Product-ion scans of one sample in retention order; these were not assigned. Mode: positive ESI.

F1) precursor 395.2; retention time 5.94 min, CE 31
# Dominant, over 50%
153.1
# Major, 20 to 50%
264.8
# Trace, up to 5%
264.0

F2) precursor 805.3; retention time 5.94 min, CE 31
# Dominant, over 50%
605.8 607.4 775.5 788.4
# Major, 20 to 50%
392.6 412.5 418.2 506.6 538.1 540.4 584.8 602.5 603.8 609.3 619.6 640.6 673.8 734.0 738.8 743.0 744.1 755.4 764.9 770.7 773.0 776.7 781.2 785.4

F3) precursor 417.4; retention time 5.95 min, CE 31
# Dominant, over 50%
305.2
# Major, 20 to 50%
306.2
# Minor, 5 to 20%
175.1 312.8
# Trace, up to 5%
245.4 268.2 294.7 349.2 358.0 361.1 384.1

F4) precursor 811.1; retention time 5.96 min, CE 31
# Dominant, over 50%
417.3
# Trace, up to 5%
793.6

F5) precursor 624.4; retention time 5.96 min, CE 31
# Dominant, over 50%
426.3
# Major, 20 to 50%
427.3
# Minor, 5 to 20%
370.2 371.2
# Trace, up to 5%
258.0 258.9 313.9 314.9 453.1 475.2 477.2 515.2 587.2 589.2

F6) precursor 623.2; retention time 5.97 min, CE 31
# Dominant, over 50%
426.2
# Minor, 5 to 20%
314.0 370.1
# Trace, up to 5%
257.9 384.9 424.3 427.3 453.2 475.3 496.9 514.9 587.2 613.1

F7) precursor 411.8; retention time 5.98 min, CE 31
# Dominant, over 50%
351.0 353.0 369.0 379.2
# Major, 20 to 50%
283.4 367.0 371.0 374.3 384.5 385.2 392.8 396.6 397.6
# Minor, 5 to 20%
235.3 238.1 315.0 317.4 323.3 336.9 341.2 347.1 368.0 375.0 381.1 382.9 388.5 395.3 403.5

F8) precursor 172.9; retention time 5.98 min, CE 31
# Dominant, over 50%
141.1
# Trace, up to 5%
158.9

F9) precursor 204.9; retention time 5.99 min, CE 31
# Dominant, over 50%
161.0
# Major, 20 to 50%
187.2
# Minor, 5 to 20%
160.0 162.1 170.1 172.0 173.0 176.1 177.1 179.1 186.2
# Trace, up to 5%
84.1 85.2 100.1 122.1 126.0 135.1 144.2 145.1 149.1 154.1 158.3 163.0 169.4 174.1 188.1 189.3 205.2

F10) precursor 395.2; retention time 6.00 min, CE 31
# Dominant, over 50%
153.1
# Minor, 5 to 20%
264.1 264.8
# Trace, up to 5%
364.7

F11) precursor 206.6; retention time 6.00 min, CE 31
# Dominant, over 50%
174.0 179.1
# Major, 20 to 50%
163.0 175.0 177.1 188.0 189.1
# Minor, 5 to 20%
84.1 97.2 123.2 147.2 149.0 151.2 160.1 161.2 162.0 164.4 165.2 171.1 172.1 178.3 190.2 191.1 191.9 193.2 195.1 206.3
# Trace, up to 5%
100.0

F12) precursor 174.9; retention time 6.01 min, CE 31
# Dominant, over 50%
143.0
# Trace, up to 5%
141.0 142.2 160.8

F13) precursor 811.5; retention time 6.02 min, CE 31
# Dominant, over 50%
793.6
# Minor, 5 to 20%
417.5 734.5 793.0
# Trace, up to 5%
288.9 416.5 465.4 473.2 504.9 577.3 624.3 628.5 648.9 686.0 709.4 738.4 751.5 761.6 777.6 778.8 779.8 781.8 786.1 788.4 792.0 794.8 797.6 798.8

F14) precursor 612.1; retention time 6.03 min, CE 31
# Dominant, over 50%
593.2 594.2
# Minor, 5 to 20%
355.0 356.1 562.2 564.8 566.9 578.7 579.4 595.4
# Trace, up to 5%
264.9 335.1 339.4 357.1 466.7 469.7 470.6 471.8 488.8 541.5 561.0 565.7 568.8 570.6 577.6 580.6 587.8 588.7

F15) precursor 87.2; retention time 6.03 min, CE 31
# Dominant, over 50%
55.1 69.1
# Minor, 5 to 20%
57.1
# Trace, up to 5%
87.2

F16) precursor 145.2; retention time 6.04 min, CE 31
# Dominant, over 50%
85.1
# Major, 20 to 50%
127.1
# Minor, 5 to 20%
86.1 101.1
# Trace, up to 5%
99.1 103.1 113.2 128.1

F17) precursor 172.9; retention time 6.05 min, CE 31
# Dominant, over 50%
141.1

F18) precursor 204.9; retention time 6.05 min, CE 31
# Dominant, over 50%
161.0 187.1
# Major, 20 to 50%
170.0 179.0 186.2
# Minor, 5 to 20%
84.1 158.1 159.2 160.0 168.9 172.1 173.1 177.0 188.0
# Trace, up to 5%
122.2 126.1 129.3 135.1 145.1 149.1 151.7 154.0 157.3 162.1 163.0 175.0 175.9 185.2

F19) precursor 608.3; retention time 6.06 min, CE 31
# Dominant, over 50%
590.2 591.3
# Minor, 5 to 20%
559.6 589.4
# Trace, up to 5%
543.0 547.3 557.8 558.8 561.3 561.9 563.3 573.5 574.8 575.6 576.6 578.6 592.6

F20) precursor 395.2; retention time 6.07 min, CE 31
# Dominant, over 50%
153.0
# Major, 20 to 50%
264.9
# Minor, 5 to 20%
152.0 263.6 324.5 334.2 335.0 348.3 349.0 351.0 352.4 362.4 363.1 364.1 364.9 365.7 376.8 377.4
# Trace, up to 5%
209.1 211.1 308.9 326.4 338.3 361.6 367.1 378.6 380.0 395.4

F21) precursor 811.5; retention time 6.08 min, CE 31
# Dominant, over 50%
793.6
# Minor, 5 to 20%
734.3 792.7
# Trace, up to 5%
289.1 361.3 366.3 432.6 475.3 505.1 533.9 572.0 610.2 612.9 629.0 648.4 649.1 680.2 690.1 716.5 746.6 749.7 750.5 751.5 760.6 764.5 766.5 775.3 778.2

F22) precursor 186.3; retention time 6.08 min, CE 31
# Dominant, over 50%
110.1 167.1
# Major, 20 to 50%
153.1 168.2 169.1
# Minor, 5 to 20%
85.2 111.2 123.2 125.1 126.1 127.1 129.1 139.2 140.1 141.1 142.2 143.2 149.2 151.1 154.1 155.1 157.0 158.1 159.0
# Trace, up to 5%
116.1 170.2 172.9 178.2

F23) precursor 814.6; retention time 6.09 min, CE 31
# Dominant, over 50%
794.5
# Major, 20 to 50%
795.6
# Minor, 5 to 20%
524.4 530.5 796.5
# Trace, up to 5%
418.7 506.6 553.6 600.1 627.5 673.9 690.6 700.9 701.6 725.9 735.4 748.7 752.8 753.5 754.6 763.9 769.8 771.4 780.4 782.5 783.4 803.5 804.9

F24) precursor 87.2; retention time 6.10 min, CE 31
# Dominant, over 50%
55.1 69.1
# Minor, 5 to 20%
57.2
# Trace, up to 5%
56.1 59.1 87.1

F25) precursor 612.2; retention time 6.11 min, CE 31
# Dominant, over 50%
593.3
# Major, 20 to 50%
594.3
# Minor, 5 to 20%
313.3 355.0 356.1 469.4 470.5 579.4 580.5 592.5 595.4 596.1
# Trace, up to 5%
267.2 326.4 327.4 339.3 357.2 468.4 471.3 550.9 561.4 562.5 565.3 575.5 576.5 577.6 598.3 599.6

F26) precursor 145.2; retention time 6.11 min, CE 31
# Dominant, over 50%
85.1
# Major, 20 to 50%
127.1
# Minor, 5 to 20%
86.1
# Trace, up to 5%
99.2 101.0 103.1

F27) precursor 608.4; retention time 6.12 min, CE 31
# Dominant, over 50%
590.3 591.2
# Major, 20 to 50%
323.2
# Minor, 5 to 20%
324.3 558.4 559.4 575.2 589.4
# Trace, up to 5%
267.2 337.5 351.4 464.5 465.2 466.3 548.4 549.3 551.1 552.1 553.4 557.0 561.2 563.3 564.8 573.6 576.4 577.6 585.0 600.1

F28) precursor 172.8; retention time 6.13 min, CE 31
# Dominant, over 50%
141.0
# Trace, up to 5%
158.8

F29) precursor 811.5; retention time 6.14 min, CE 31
# Dominant, over 50%
793.5
# Minor, 5 to 20%
751.5 761.3 775.6 792.0 792.8 794.2
# Trace, up to 5%
288.9 360.9 570.4 576.9 610.8 619.4 624.7 649.5 658.8 689.3 697.5 741.6 747.8 748.8 753.8 764.5 768.8 778.8 779.7 787.5 798.1

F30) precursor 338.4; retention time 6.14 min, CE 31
# Dominant, over 50%
303.3 321.3
# Minor, 5 to 20%
149.2 163.1 198.2 212.2 226.2 240.2 254.2 268.4 282.3
# Trace, up to 5%
109.1 111.2 121.2 123.1 128.1 135.2 156.2 170.2 177.2 184.3 191.2 205.3 233.3 247.3 304.3 306.1 322.4

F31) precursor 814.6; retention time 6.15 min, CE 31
# Dominant, over 50%
530.5 794.6 795.8
# Major, 20 to 50%
445.5 506.6 524.2 738.6 781.6 799.2
# Minor, 5 to 20%
383.5 426.0 479.7 487.0 577.8 696.2 717.4 741.6 752.4 753.7 762.5 763.9 768.2 774.9 782.6 783.6 790.9 791.6 796.8

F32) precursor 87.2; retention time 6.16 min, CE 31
# Dominant, over 50%
55.1 69.1
# Minor, 5 to 20%
57.2
# Trace, up to 5%
59.0 87.2

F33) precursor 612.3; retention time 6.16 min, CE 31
# Dominant, over 50%
313.4 339.3 577.6 594.2
# Major, 20 to 50%
593.1 595.3
# Minor, 5 to 20%
356.0
# Trace, up to 5%
221.2 264.4 267.0 268.2 281.1 320.7 355.2 357.1 364.3 379.2 393.9 527.5 551.3 561.1 562.5 563.3 577.0 579.4 580.6 581.6 585.4

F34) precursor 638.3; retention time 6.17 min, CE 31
# Dominant, over 50%
605.2 607.0 619.4 620.3
# Major, 20 to 50%
577.2 581.4 591.2 593.5 594.9 602.4 609.4 621.7 628.4
# Minor, 5 to 20%
316.0 353.1 373.3 433.3 510.3 555.7 559.5 561.5 578.4 579.3 588.0 592.3 597.2 603.2 606.0

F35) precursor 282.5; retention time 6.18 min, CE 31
# Dominant, over 50%
153.1 265.2
# Major, 20 to 50%
250.0 251.1 264.3
# Minor, 5 to 20%
152.2 197.0 212.1 223.1 236.0 237.0 238.0 239.1 247.3 253.1 254.1 255.0 263.4 282.3
# Trace, up to 5%
125.1 171.1 177.1 196.2 207.1 210.1 224.1 225.1 266.2

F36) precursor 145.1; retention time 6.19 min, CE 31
# Dominant, over 50%
85.1
# Major, 20 to 50%
127.1
# Minor, 5 to 20%
86.1
# Trace, up to 5%
99.2 101.0 103.1

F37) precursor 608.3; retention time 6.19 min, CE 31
# Dominant, over 50%
591.2
# Major, 20 to 50%
590.5
# Minor, 5 to 20%
559.6 589.4
# Trace, up to 5%
267.0 323.4 539.3 546.9 552.4 557.4 558.6 561.3 566.4 574.8 575.7 588.6

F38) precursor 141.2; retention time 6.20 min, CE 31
# Dominant, over 50%
84.1 109.0
# Major, 20 to 50%
127.1
# Minor, 5 to 20%
85.1 97.0
# Trace, up to 5%
58.1 82.2 95.1 98.2 121.0 122.1 123.1 124.2 141.1

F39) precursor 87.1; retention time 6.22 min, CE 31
# Dominant, over 50%
55.1 69.1
# Minor, 5 to 20%
57.0
# Trace, up to 5%
59.1 87.2

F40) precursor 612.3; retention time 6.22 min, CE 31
# Dominant, over 50%
313.3 339.3 577.5 593.2
# Major, 20 to 50%
594.3 595.4
# Minor, 5 to 20%
355.0 356.0
# Trace, up to 5%
341.3 357.1 515.0 535.2 546.8 560.6 561.7 562.7 563.5 567.0 567.8 568.9 578.8 579.5 580.5 591.8 600.8

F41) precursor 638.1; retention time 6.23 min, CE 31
# Dominant, over 50%
619.4
# Major, 20 to 50%
381.4 581.2 594.9 601.6 604.9 620.5
# Minor, 5 to 20%
337.4 338.8 353.2 355.1 373.3 562.9 563.6 577.2 582.6 590.9 591.8 592.6 602.5 605.7 608.9 613.1 615.6 623.2 628.6 636.6 637.9

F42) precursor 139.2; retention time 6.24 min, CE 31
# Dominant, over 50%
107.1 121.1
# Minor, 5 to 20%
125.0 139.0

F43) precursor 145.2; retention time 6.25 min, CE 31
# Dominant, over 50%
85.1
# Major, 20 to 50%
127.1
# Minor, 5 to 20%
86.1
# Trace, up to 5%
99.1 101.0 103.2 126.1

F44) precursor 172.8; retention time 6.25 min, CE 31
# Dominant, over 50%
141.0
# Minor, 5 to 20%
140.2
# Trace, up to 5%
159.0

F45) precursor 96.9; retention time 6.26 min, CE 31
# Dominant, over 50%
55.2 69.1
# Major, 20 to 50%
79.1
# Minor, 5 to 20%
67.4 68.2 80.1 81.2
# Trace, up to 5%
96.9

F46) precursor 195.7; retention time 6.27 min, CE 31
# Dominant, over 50%
163.9
# Trace, up to 5%
137.1 151.1 154.1 177.0 178.1 181.7

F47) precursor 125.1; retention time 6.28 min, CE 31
# Dominant, over 50%
107.1
# Minor, 5 to 20%
93.0 125.0

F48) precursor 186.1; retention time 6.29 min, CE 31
# Dominant, over 50%
110.1 167.1
# Major, 20 to 50%
154.0 168.1 169.0
# Minor, 5 to 20%
111.2 123.3 126.2 139.2 140.1 141.0 143.0 151.1 153.3 155.0 157.1 158.1 159.2 170.0
# Trace, up to 5%
125.2 129.0 138.1 142.0 144.1 145.1 149.2 150.2 171.9

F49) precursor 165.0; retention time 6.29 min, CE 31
# Dominant, over 50%
132.0 133.0
# Major, 20 to 50%
134.0
# Minor, 5 to 20%
118.0
# Trace, up to 5%
105.1 119.0 123.1 134.9 136.0 147.1 149.9 150.9

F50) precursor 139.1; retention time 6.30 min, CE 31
# Dominant, over 50%
107.1 121.1
# Minor, 5 to 20%
125.0 139.0
# Trace, up to 5%
83.2 95.2

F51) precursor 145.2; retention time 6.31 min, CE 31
# Dominant, over 50%
85.1 127.0
# Minor, 5 to 20%
86.1 99.1
# Trace, up to 5%
98.1 103.2 128.1

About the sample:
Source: Rattus norvegicus
Mass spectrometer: Thermo Q Exactive Orbitrap
Study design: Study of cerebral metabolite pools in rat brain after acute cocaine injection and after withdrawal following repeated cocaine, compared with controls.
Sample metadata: method: positive mode, reversed phase C18-PFP; material: brain tissue; chromatography: Reversed phase; ACE Excel 2 C18-PFP (100 x 2.1mm, 2um)
Data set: Cocaine administration and withdrawal
Repository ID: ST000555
